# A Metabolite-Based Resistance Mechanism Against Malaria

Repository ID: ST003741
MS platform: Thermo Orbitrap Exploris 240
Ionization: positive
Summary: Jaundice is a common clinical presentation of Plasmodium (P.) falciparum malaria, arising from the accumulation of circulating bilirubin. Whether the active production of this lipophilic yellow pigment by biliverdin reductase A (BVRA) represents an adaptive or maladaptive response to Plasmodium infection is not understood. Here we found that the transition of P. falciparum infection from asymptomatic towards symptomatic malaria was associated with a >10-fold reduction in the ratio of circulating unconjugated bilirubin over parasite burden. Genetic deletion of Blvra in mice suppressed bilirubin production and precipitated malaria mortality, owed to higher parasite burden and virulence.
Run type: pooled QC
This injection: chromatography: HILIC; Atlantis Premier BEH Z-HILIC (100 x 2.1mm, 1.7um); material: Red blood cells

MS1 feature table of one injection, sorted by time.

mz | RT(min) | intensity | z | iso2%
438.3782 | 8.85 | 7.3e4 | - | -
184.9852 | 8.87 | 3.3e5 | - | -
132.0725 | 8.87 | 2.1e5 | - | -
277.1043 | 8.87 | 9.3e4 | - | -
64.0156 | 8.88 | 3.9e5 | - | -
130.1589 | 8.88 | 2.9e5 | - | -
146.0809 | 8.88 | 1.0e5 | - | -
509.2466 | 8.90 | 2.1e5 | 1 | -
162.1122 | 8.90 | 1.7e5 | 1 | -
329.0914 | 8.90 | 1.2e5 | - | -
244.0277 | 8.90 | 9.5e4 | - | -
378.1774 | 8.90 | 8.4e4 | - | -
176.0403 | 8.91 | 4.8e5 | - | -
88.0754 | 8.91 | 2.5e5 | - | -
86.0598 | 8.91 | 9.4e4 | - | -
128.0704 | 8.91 | 8.1e4 | - | -
184.9851 | 8.93 | 3.2e5 | - | -
83.0601 | 8.93 | 1.9e5 | - | -
247.1396 | 8.93 | 1.3e5 | 1 | -
384.1494 | 8.93 | 1.1e5 | 1 | -
190.1296 | 8.93 | 7.6e4 | - | -
247.1285 | 8.93 | 6.7e4 | - | -
64.0156 | 8.95 | 3.1e5 | - | -
72.0806 | 8.95 | 2.9e5 | - | -
494.8106 | 8.95 | 1.5e5 | - | -
406.1311 | 8.95 | 1.5e5 | - | -
132.0815 | 8.96 | 1.1e5 | - | -
133.0825 | 8.96 | 9.9e4 | - | -
422.1052 | 8.96 | 9.4e4 | - | -
132.0703 | 8.96 | 8.9e4 | - | -
233.0782 | 8.96 | 7.4e4 | - | -
136.0478 | 8.98 | 4.6e5 | - | -
132.0732 | 8.98 | 4.6e5 | - | -
152.0218 | 8.98 | 1.8e5 | - | -
569.2479 | 8.98 | 1.2e5 | - | -
132.0836 | 8.98 | 7.6e4 | - | -
132.0971 | 8.98 | 6.9e4 | - | -
132.0858 | 8.98 | 6.6e4 | - | -
114.0659 | 8.99 | 5.8e5 | - | -
547.2661 | 8.99 | 3.4e5 | 1 | -
88.0755 | 8.99 | 2.6e5 | - | -
678.3352 | 8.99 | 1.2e5 | 1 | -
525.2842 | 8.99 | 7.1e4 | - | -
298.9805 | 8.99 | 7.0e4 | - | -
516.1219 | 8.99 | 6.5e4 | - | -
113.1071 | 9.01 | 4.1e5 | - | -
438.1788 | 9.01 | 3.9e5 | 1 | -
307.1096 | 9.01 | 3.5e5 | 1 | -
192.0142 | 9.01 | 2.3e5 | - | -
432.1708 | 9.01 | 1.9e5 | 1 | -
249.1553 | 9.01 | 1.2e5 | - | -
323.0835 | 9.01 | 9.6e4 | - | -
97.0758 | 9.01 | 9.3e4 | - | -
385.0528 | 9.01 | 7.9e4 | - | -
171.1489 | 9.02 | 2.0e5 | - | -
264.1428 | 9.02 | 1.2e5 | 1 | -
454.1527 | 9.02 | 7.9e4 | - | -
460.1606 | 9.02 | 6.5e4 | - | -
218.1859 | 9.04 | 6.6e4 | - | -
139.1227 | 9.05 | 3.8e5 | - | -
94.0618 | 9.05 | 2.1e5 | - | -
151.0962 | 9.05 | 6.6e4 | - | -
118.0860 | 9.07 | 4.2e5 | - | -
247.1083 | 9.07 | 2.6e5 | - | -
126.0217 | 9.07 | 1.0e5 | - | -
146.1649 | 9.12 | 5.9e5 | - | -
263.0822 | 9.12 | 5.3e5 | 1 | 6
368.2192 | 9.12 | 9.4e4 | 1 | -
72.0807 | 9.13 | 3.1e5 | - | -
184.1805 | 9.15 | 2.5e5 | - | -
122.0809 | 9.15 | 7.0e4 | - | -
126.0217 | 9.16 | 5.5e5 | 1 | 5
118.0860 | 9.16 | 4.3e5 | - | -
185.9594 | 9.16 | 9.4e4 | - | -
194.1172 | 9.18 | 4.1e5 | - | -
132.1016 | 9.18 | 3.8e5 | - | -
164.0291 | 9.18 | 1.8e5 | - | -
180.0030 | 9.18 | 9.9e4 | - | -
124.0787 | 9.19 | 2.6e5 | - | -
169.9855 | 9.19 | 2.0e5 | - | -
102.0547 | 9.19 | 1.3e5 | - | -
217.1291 | 9.19 | 7.6e4 | - | -
129.0656 | 9.21 | 3.7e5 | 1 | -
102.1275 | 9.22 | 2.9e5 | - | -
100.1118 | 9.22 | 1.7e5 | - | -
494.8108 | 9.22 | 1.6e5 | - | -
217.1179 | 9.22 | 1.2e5 | 1 | -
116.1068 | 9.22 | 1.1e5 | - | -
470.8109 | 9.22 | 8.2e4 | - | -
303.8832 | 9.22 | 7.0e4 | - | -
130.1588 | 9.24 | 2.9e5 | - | -
172.1329 | 9.29 | 8.0e4 | - | -
115.1227 | 9.33 | 5.0e5 | - | -
375.3211 | 9.33 | 1.1e5 | - | -
144.1380 | 9.33 | 7.6e4 | - | -
184.1805 | 9.35 | 2.6e5 | - | -
114.0911 | 9.35 | 1.5e5 | - | -
143.1540 | 9.35 | 1.5e5 | - | -
113.1071 | 9.36 | 4.8e5 | - | -
210.1961 | 9.36 | 9.0e4 | - | -
226.9512 | 9.36 | 8.4e4 | - | -
385.1283 | 9.39 | 6.6e4 | - | -
185.9831 | 9.41 | 1.1e5 | - | -
182.1648 | 9.43 | 2.1e5 | - | -
228.1954 | 9.43 | 7.2e4 | - | -
75.0933 | 9.43 | 6.6e4 | - | -
284.2063 | 9.44 | 1.2e5 | - | -
157.1333 | 9.44 | 9.9e4 | - | -
194.1172 | 9.46 | 3.9e5 | - | -
129.1020 | 9.46 | 1.6e5 | - | -
184.9852 | 9.47 | 4.0e5 | - | -
256.1751 | 9.47 | 1.1e5 | - | -
305.1478 | 9.47 | 9.1e4 | - | -
251.1849 | 9.47 | 6.3e4 | - | -
64.0156 | 9.49 | 3.3e5 | - | -
166.0529 | 9.49 | 2.7e5 | - | -
247.1083 | 9.49 | 1.2e5 | - | -
115.1228 | 9.50 | 4.7e5 | - | -
88.0755 | 9.50 | 2.7e5 | - | -
240.1802 | 9.50 | 1.4e5 | - | -
300.2012 | 9.50 | 1.2e5 | - | -
167.0125 | 9.50 | 8.1e4 | - | -
299.0433 | 9.52 | 4.4e5 | 1 | -
543.1497 | 9.52 | 1.2e5 | - | -
352.2454 | 9.52 | 7.5e4 | - | -
351.0569 | 9.52 | 7.2e4 | - | -
327.1294 | 9.52 | 6.9e4 | - | -
114.0659 | 9.53 | 5.7e5 | - | -
72.0806 | 9.53 | 2.8e5 | - | -
559.1233 | 9.53 | 9.1e4 | - | -
287.0803 | 9.53 | 7.5e4 | - | -
468.3886 | 9.53 | 7.0e4 | - | -
512.4147 | 9.53 | 6.3e4 | - | -
521.1676 | 9.55 | 5.8e5 | 1 | 9
184.9852 | 9.55 | 4.7e5 | - | -
83.0602 | 9.55 | 2.1e5 | - | -
616.1754 | 9.55 | 1.2e5 | - | -
759.2657 | 9.56 | 5.7e5 | 1 | -
537.1415 | 9.56 | 2.5e5 | 1 | -
298.1538 | 9.56 | 1.7e5 | - | -
555.1050 | 9.56 | 1.6e5 | - | -
189.1231 | 9.56 | 1.0e5 | - | -
278.0599 | 9.56 | 8.7e4 | - | -
69.0446 | 9.56 | 7.4e4 | - | -
125.0707 | 9.56 | 7.0e4 | - | -
384.2950 | 9.56 | 6.3e4 | - | -
172.0668 | 9.58 | 4.4e5 | - | -
748.2747 | 9.58 | 3.7e5 | 2 | -
286.1591 | 9.58 | 3.3e5 | - | -
302.1140 | 9.58 | 2.3e5 | - | -
775.2399 | 9.58 | 2.0e5 | - | -
370.1750 | 9.58 | 1.0e5 | - | -
239.1270 | 9.58 | 1.0e5 | - | -
508.0023 | 9.58 | 7.0e4 | - | -
139.9876 | 9.58 | 6.9e4 | - | -
81.9209 | 9.59 | 3.4e5 | - | -
756.2592 | 9.59 | 2.3e5 | 1 | -
872.3059 | 9.59 | 2.3e5 | - | -
537.1154 | 9.59 | 2.0e5 | - | -
245.1139 | 9.59 | 7.4e4 | - | -
285.1618 | 9.59 | 6.7e4 | - | -
298.1618 | 9.61 | 1.6e5 | - | -
774.2194 | 9.62 | 3.3e5 | 1 | -
759.3391 | 9.62 | 1.8e5 | - | -
864.3196 | 9.64 | 4.6e5 | 2 | -
734.7790 | 9.64 | 4.6e5 | - | -
760.3599 | 9.64 | 4.3e5 | - | -
410.1651 | 9.64 | 3.3e5 | - | -
522.2615 | 9.64 | 2.4e5 | - | -
76.0391 | 9.64 | 1.2e5 | - | -
239.1287 | 9.66 | 4.7e5 | - | -
239.0795 | 9.66 | 4.0e5 | - | -
539.1169 | 9.66 | 3.7e5 | - | -
429.2002 | 9.66 | 2.4e5 | - | -
119.3014 | 9.66 | 2.3e5 | - | -
191.1023 | 9.66 | 1.9e5 | - | -
521.2410 | 9.67 | 3.0e5 | - | -
292.0169 | 9.67 | 2.3e5 | - | -
855.3277 | 9.67 | 2.0e5 | - | -
405.1548 | 9.67 | 1.4e5 | - | -
60.0274 | 9.67 | 9.9e4 | - | -
481.1953 | 9.69 | 3.1e5 | - | -
99.0897 | 9.69 | 2.6e5 | - | -
152.0365 | 9.69 | 2.5e5 | - | -
735.7789 | 9.69 | 2.2e5 | - | -
221.0950 | 9.69 | 2.2e5 | - | -
503.2003 | 9.70 | 5.1e5 | - | -
312.1947 | 9.70 | 5.0e5 | - | -
99.0909 | 9.70 | 4.1e5 | - | -
116.0704 | 9.70 | 3.0e5 | - | -
618.7358 | 9.70 | 2.6e5 | - | -
241.0932 | 9.70 | 2.5e5 | - | -
237.0902 | 9.70 | 2.1e5 | - | -
336.0517 | 9.70 | 2.0e5 | - | -
543.1129 | 9.70 | 1.7e5 | - | -
79.5900 | 9.70 | 1.7e5 | - | -
88.0742 | 9.70 | 1.6e5 | - | -
333.0434 | 9.70 | 1.4e5 | - | -
872.8099 | 9.70 | 1.4e5 | - | -
144.0653 | 9.70 | 1.1e5 | - | -
